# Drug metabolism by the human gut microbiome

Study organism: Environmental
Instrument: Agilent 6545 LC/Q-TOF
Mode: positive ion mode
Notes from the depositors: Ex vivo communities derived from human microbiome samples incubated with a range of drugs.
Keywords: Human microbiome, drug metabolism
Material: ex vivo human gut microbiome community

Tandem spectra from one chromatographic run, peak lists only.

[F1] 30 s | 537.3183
**main peaks** 182.1910,182.9122,281.3004,304.9182,349.8904,351.1209,363.7979,393.8906,403.4655

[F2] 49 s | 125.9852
**main peaks** 100.9259,120.9152,120.9299

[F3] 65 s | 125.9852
**main peaks** 100.9440,107.0616,107.0697,110.0656,119.9613

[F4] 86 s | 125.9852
**main peaks** 106.9661,106.9765,109.0229,109.0315
**other peaks** 106.9872,109.0452,114.9518

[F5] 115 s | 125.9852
**main peaks** 107.6151

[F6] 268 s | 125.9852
**main peaks** 102.9734,102.9850
**other peaks** 102.9959,103.9185,113.0049,118.9839

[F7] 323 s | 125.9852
**main peaks** 108.9970,109.0071
**other peaks** 103.6750,110.1725

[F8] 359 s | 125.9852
**main peaks** 100.9515,100.9627,110.2974

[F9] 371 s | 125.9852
**main peaks** 102.9647,113.9205
**other peaks** 102.9851

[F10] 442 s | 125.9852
**main peaks** 101.9656,101.9763
**other peaks** 112.0305

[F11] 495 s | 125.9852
**main peaks** 100.9525
**other peaks** 100.9735,105.8642,107.9651,124.0443

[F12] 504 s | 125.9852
**main peaks** 113.2638,113.2882,115.7540

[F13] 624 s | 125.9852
**main peaks** 100.9514,100.9595,100.9723,112.9547
**other peaks** 104.0615,110.9949,115.0312

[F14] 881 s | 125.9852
**main peaks** 100.9310,100.9569,108.9628,109.0335,112.9543
**other peaks** 100.9692,102.9497,102.9566,102.9693,109.0429,113.9471,113.9542,113.9674,114.0266

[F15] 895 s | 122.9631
**main peaks** 104.9658,105.0048,109.9436,110.9409,111.9422,122.9645
**other peaks** 105.0174

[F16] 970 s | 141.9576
**main peaks** 100.9312,102.0119,104.0084
**other peaks** 102.9268,103.9546,104.0297

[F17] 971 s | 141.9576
**main peaks** 100.9312,102.0126,104.0085
**other peaks** 101.9341,103.9557,104.0296

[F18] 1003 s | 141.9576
**main peaks** 100.9308,104.0080
**other peaks** 100.9427,101.9326,102.0115,103.9549,104.0282,105.0123
